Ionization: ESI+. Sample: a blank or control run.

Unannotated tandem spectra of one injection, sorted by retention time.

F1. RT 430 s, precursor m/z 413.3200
**Abundant, > 50 %** 413.3218
**Less abundant, 10–50 %** 411.2083 396.4221
**Low abundance, ≤ 10 %** 411.4808 395.3838 393.9729 379.2773 377.0076 373.2358 372.9552 357.1525 355.1506 353.3105 313.8941 302.0061 206.9975 82.0758

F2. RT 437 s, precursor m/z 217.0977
**Abundant, > 50 %** 174.9466

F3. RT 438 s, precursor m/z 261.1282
**Abundant, > 50 %** 192.1095 149.0650 80.9480

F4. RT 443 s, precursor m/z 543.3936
**Abundant, > 50 %** 543.3889
**Less abundant, 10–50 %** 541.1956 235.1635
**Low abundance, ≤ 10 %** 541.8595 541.5004 540.5055 526.2083 522.9925 494.7126 455.0717 439.1987 420.9186 411.0443 391.1362 238.1130 227.0467 211.0753 165.0227 164.9205 133.0829 85.0980

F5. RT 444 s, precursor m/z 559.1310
**Abundant, > 50 %** 559.1322
**Low abundance, ≤ 10 %** 557.5105 556.5106 556.3563 543.5029 539.3926 498.8681 495.2698 439.0143 403.1427 389.1294 373.0992 371.1117 358.0274 357.0672 303.1421 300.1028 299.0630 298.9742 281.2967 279.2023 275.1954 266.0201 258.0787 226.0436 225.0603 225.0411 223.0714 217.0795 181.0798 109.0674

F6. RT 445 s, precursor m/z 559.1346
**Abundant, > 50 %** 559.1280
**Low abundance, ≤ 10 %** 557.4882 543.3336 539.4082 521.1399 520.3187 498.2337 494.2255 467.8376 432.2459 431.1709 431.0931 401.2234 376.9636 373.0946 372.0917 359.0400 355.0742 318.1757 317.1775 287.9846 287.0073 283.2861 269.0739 269.0108 226.0426 225.0427 223.0639 213.1018 210.1010 188.0995 155.0880 89.0549

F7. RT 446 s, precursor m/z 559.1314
**Abundant, > 50 %** 559.1320
**Low abundance, ≤ 10 %** 557.2454 557.1773 556.3535 556.3124 539.9960 526.3002 511.1362 506.1132 493.0448 479.2235 449.1636 442.2487 372.0998 371.1026 357.0745 356.0764 344.0097 316.0969 305.0187 302.0422 299.0785 297.0896 296.1207 282.2807 268.9916 267.1252 267.0246 248.9925 239.1166 232.1282 227.1267 223.0628 213.0334 211.0938 107.0704

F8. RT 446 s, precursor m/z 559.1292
**Abundant, > 50 %** 559.1340
**Low abundance, ≤ 10 %** 557.4428 556.4269 520.3015 498.2448 493.0280 469.9579 439.0335 433.0341 411.3580 408.2177 385.2102 375.0979 375.0439 374.0886 373.0997 372.0854 359.0805 358.0450 357.0767 332.3107 313.2396 305.0114 299.0886 285.0067 268.0193 227.0438 193.0257 184.1003 178.9173 175.1508 133.0823 89.0652

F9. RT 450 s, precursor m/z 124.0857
**Abundant, > 50 %** 124.0866
**Less abundant, 10–50 %** 123.0926
**Low abundance, ≤ 10 %** 124.0382

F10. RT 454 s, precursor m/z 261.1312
**Abundant, > 50 %** 261.1312
**Low abundance, ≤ 10 %** 188.1196 177.0197

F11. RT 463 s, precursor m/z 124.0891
**Abundant, > 50 %** 124.0877
**Low abundance, ≤ 10 %** 83.0596

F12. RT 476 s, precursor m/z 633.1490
**Abundant, > 50 %** 633.1492
**Less abundant, 10–50 %** 631.5766
**Low abundance, ≤ 10 %** 629.3997 620.5766 601.0845 549.8541 537.3829 497.2760 496.1860 464.8379 415.2937 395.0027 393.3483 393.2697 387.1600 383.7531 373.1048 372.1062 371.1015 359.0309 357.1012 355.0731 338.3458 323.0844 309.2819 304.6788 301.0671 299.0724 286.9925 273.1791 266.9990 262.2244 225.0654 225.0409 207.0214 165.0488

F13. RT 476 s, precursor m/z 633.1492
**Abundant, > 50 %** 633.1486
**Low abundance, ≤ 10 %** 631.5847 618.7728 592.9800 584.0024 497.8284 471.7424 447.1220 414.8057 393.3605 374.1065 373.1039 373.0691 372.0980 371.0881 360.0322 358.8368 357.0672 355.0675 354.9191 351.9803 308.2954 302.0564 299.0591 298.0957 285.0247 262.9482 249.1082 241.0941 240.0446 239.1200 230.0010 228.0358 226.0657 223.0409 213.1137

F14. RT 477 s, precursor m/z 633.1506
**Abundant, > 50 %** 633.1509
**Less abundant, 10–50 %** 372.1046
**Low abundance, ≤ 10 %** 631.5792 631.4193 590.3533 572.7007 549.1866 470.4030 449.1066 447.1240 446.1161 417.2699 373.1060 371.1207 371.0265 364.8116 361.0135 359.0112 358.0537 357.0656 356.0527 329.1270 308.8155 303.0440 299.0582 298.0736 266.0207 232.0981 225.0642 225.0391 223.0675 217.1012 208.0232 130.0975 125.0282 117.0905

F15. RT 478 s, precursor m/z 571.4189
**Abundant, > 50 %** 571.4231
**Low abundance, ≤ 10 %** 569.5240 569.4161 568.4924 567.2786 408.4186 398.1379 386.9890 355.2158 271.2038 253.0949 252.1248 117.0941 115.9629

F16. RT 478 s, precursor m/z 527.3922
**Abundant, > 50 %** 527.3969
**Low abundance, ≤ 10 %** 400.1422 281.0968 279.1362 266.8795 254.1437 237.0785 209.0656 203.0579 182.0552 178.9789 175.0687 173.1183 165.0275 106.0493

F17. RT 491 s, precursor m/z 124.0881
**Abundant, > 50 %** 124.0877
**Less abundant, 10–50 %** 123.0936

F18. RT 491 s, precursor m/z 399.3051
**Abundant, > 50 %** 397.2589 397.2278 390.3436 364.4103 357.9923 338.3450 270.0439 227.9336 192.2413 169.9991 133.9746
**Less abundant, 10–50 %** 394.9510 378.9974 352.8391 247.9272 215.1395 135.0106 133.0624

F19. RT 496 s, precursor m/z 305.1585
**Abundant, > 50 %** 305.1578
**Low abundance, ≤ 10 %** 303.1376 264.1203 205.0954

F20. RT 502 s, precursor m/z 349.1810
**Abundant, > 50 %** 349.1818
**Less abundant, 10–50 %** 98.9851
**Low abundance, ≤ 10 %** 347.1932 347.1441 347.0941 251.1025 246.8751 241.1005 179.0310 174.9514 163.0775 151.0777 143.0852

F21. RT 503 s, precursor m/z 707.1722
**Abundant, > 50 %** 707.1627
**Less abundant, 10–50 %** 704.6179
**Low abundance, ≤ 10 %** 704.5782 703.6891 703.1421 688.4191 672.2809 650.3962 642.0452 594.1439 575.7131 569.2932 563.2786 539.7138 531.3516 509.0399 495.6952 491.1219 476.4302 445.1330 393.3380 372.7870 369.0003 361.0308 357.0563 316.0977 305.0432 295.1986 291.1538 283.0394 244.1617 227.0572 215.1532 212.9427 190.9009 173.0762

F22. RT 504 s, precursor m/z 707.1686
**Abundant, > 50 %** 707.1720
**Low abundance, ≤ 10 %** 705.6607 704.6232 704.3919 701.6388 694.4761 672.6675 538.8227 516.8487 484.7081 453.7268 447.1669 447.1012 446.1349 388.2886 378.7837 374.0995 373.1102 372.0955 371.1015 359.0386 356.0757 326.9856 315.0992 300.0748 299.0690 295.2345 285.0136 283.0508 282.2587 269.9983 262.2641 223.0647 210.0147 190.9001 109.0274

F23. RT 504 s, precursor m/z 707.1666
**Abundant, > 50 %** 707.1646
**Less abundant, 10–50 %** 704.6304
**Low abundance, ≤ 10 %** 705.6093 701.4567 689.7425 686.5215 651.5872 589.5172 563.5377 504.1315 447.0879 445.1101 424.3900 395.3495 374.0981 373.1010 372.1072 358.1709 355.0736 340.2663 302.7038 300.0658 299.0574 297.0821 286.0264 285.0099 283.0217 263.8725 224.0687 223.0704 210.9449 175.1296 147.1171 130.0465 115.0868 80.9485

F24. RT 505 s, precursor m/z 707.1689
**Abundant, > 50 %** 707.1669
**Less abundant, 10–50 %** 447.1151 287.0096
**Low abundance, ≤ 10 %** 704.6134 689.6163 689.4854 612.8062 491.2852 490.9904 440.1532 434.0790 389.2715 374.0712 373.0948 367.0093 359.0216 357.0710 355.0770 346.9909 339.9299 322.3065 310.0167 304.0252 299.0843 285.8045 285.0122 269.9762 247.0319 240.0934 236.1000 205.1559 204.1037 178.9088 171.0615 115.0865 111.0610

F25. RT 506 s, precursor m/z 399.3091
**Abundant, > 50 %** 399.3076
**Less abundant, 10–50 %** 383.1061 171.9418
**Low abundance, ≤ 10 %** 397.4612 397.3319 369.9710 261.1268 250.9752 233.2267 188.0687 158.0614 137.0566 121.0319

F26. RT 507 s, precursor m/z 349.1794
**Abundant, > 50 %** 331.1935 291.1448 99.0803
**Less abundant, 10–50 %** 347.1611 311.1231 282.2752 280.9975 173.0862

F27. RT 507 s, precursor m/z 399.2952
**Abundant, > 50 %** 387.9986 369.9949 352.3846 307.7249 190.9055 134.9743 116.9673 113.0700 111.0439 86.1045
**Less abundant, 10–50 %** 121.0639

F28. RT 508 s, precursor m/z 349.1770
**Abundant, > 50 %** 349.1814
**Low abundance, ≤ 10 %** 347.1637 292.0804 232.8701 216.1481 193.1721 151.1102 133.0857 98.9884

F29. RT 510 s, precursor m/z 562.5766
**Abundant, > 50 %** 282.2774 281.2968
**Less abundant, 10–50 %** 560.5439 560.3358 559.5203 529.2858 524.1882 517.3290 505.2977 446.7088 430.9135 413.3723 409.2000 396.3453 383.7665 370.1935 369.9242 343.9221 343.2484 333.0908 310.3030 299.2925 283.2794 282.3100 281.1151 279.2804 234.1439 233.0700 227.1220 226.9411 218.0816 185.0599 184.8940 98.9850 82.9475

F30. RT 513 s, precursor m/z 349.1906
**Abundant, > 50 %** 245.0263 192.9719 151.0978 109.1022

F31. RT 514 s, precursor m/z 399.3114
**Abundant, > 50 %** 399.3092
**Less abundant, 10–50 %** 378.0065 367.9914
**Low abundance, ≤ 10 %** 397.3386 397.1691 377.0059 373.9685 360.1021 354.8289 351.8414 328.9845 284.8111 283.1059 249.1488 233.0767 231.1982 134.9411

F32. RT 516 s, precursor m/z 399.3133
**Abundant, > 50 %** 399.3079
**Less abundant, 10–50 %** 397.2872 155.0628
**Low abundance, ≤ 10 %** 397.3664 397.0050 382.4291 382.3979 374.1007 368.1868 362.2773 353.8829 196.9112 184.9746

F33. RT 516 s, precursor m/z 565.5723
**Abundant, > 50 %** 565.5678 562.5655 282.2786
**Less abundant, 10–50 %** 563.5737 311.3167 310.3082 299.3002 283.2836 281.2930
**Low abundance, ≤ 10 %** 563.4072 563.3725 562.2224 561.5443 507.2537 478.3851 445.3664 413.1963 397.0333 365.2640 327.3334 313.3134 310.3429 310.2791 301.3268 300.2975 298.3510 285.1952 284.8116 258.9281 237.2265 221.1129 215.0207 203.0533 162.9060 153.1634 89.0561

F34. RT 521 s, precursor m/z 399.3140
**Abundant, > 50 %** 397.3329 397.2841 331.9603 294.7888 282.9196 282.7409 274.7823 190.9026 162.9037 123.0467
**Less abundant, 10–50 %** 397.3638 397.1848 383.2918 382.4167 364.3925 318.0651 250.1039

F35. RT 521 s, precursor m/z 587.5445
**Abundant, > 50 %** 587.5468
**Less abundant, 10–50 %** 437.2720 415.2400
**Low abundance, ≤ 10 %** 585.4695 581.5985 559.0154 420.4101 389.1948 369.7995 323.1445 323.1184 305.1730 290.9288 285.9413 280.1299 258.9468 248.8535 245.9340 191.0311 182.1019 120.0864

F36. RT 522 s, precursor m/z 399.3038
**Abundant, > 50 %** 399.3087
**Less abundant, 10–50 %** 203.1963 135.1175
**Low abundance, ≤ 10 %** 397.3824 397.3155 397.2849 397.2072 382.4266 197.9843 192.9650 190.8555 173.0764 111.1164

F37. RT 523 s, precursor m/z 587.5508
**Abundant, > 50 %** 587.5530
**Less abundant, 10–50 %** 586.0269 585.4589
**Low abundance, ≤ 10 %** 585.5614 585.3912 584.8176 564.3865 559.0468 558.0391 512.6741 495.9871 475.9668 470.3881 448.7094 423.7090 415.3420 392.1151 382.8572 288.8345 287.0906 281.3085 274.9235 258.8869 246.9318 220.1759 209.8766 203.0557 198.8573 190.9016 168.0181 164.9574 90.9745 89.0674

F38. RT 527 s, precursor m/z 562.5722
**Abundant, > 50 %** 282.2793
**Less abundant, 10–50 %** 327.3374 311.3141 310.3119 309.3226 299.3082 281.2958
**Low abundance, ≤ 10 %** 560.5467 559.5156 312.3147 300.3035 283.2877 244.1314 83.0512

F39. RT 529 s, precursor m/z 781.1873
**Abundant, > 50 %** 781.1869
**Less abundant, 10–50 %** 371.1006 223.0620
**Low abundance, ≤ 10 %** 779.5410 779.2482 777.5090 777.0958 656.4807 615.0909 538.1414 516.6880 513.4236 465.7708 448.1612 447.1240 446.1219 380.3255 374.1225 373.0424 372.1220 371.0339 359.0319 355.0763 306.2451 304.0550 302.8199 300.0609 299.0157 288.9994 283.0257 277.2327 226.1561 225.0764 225.0510 158.1194 113.1335

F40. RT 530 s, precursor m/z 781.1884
**Abundant, > 50 %** 781.1855
**Less abundant, 10–50 %** 743.0143 487.1062 372.1039 371.0998 358.0602 299.0606 297.0816
**Low abundance, ≤ 10 %** 777.7380 765.9937 753.2761 745.0383 743.1302 587.5692 519.1600 515.2801 448.0984 446.1165 431.0896 409.7675 405.7927 361.0262 355.0710 343.3411 338.1408 335.2780 306.2502 281.0442 267.1191 223.0694 207.0381 203.0530 184.0761 175.1298 123.0462 99.0791
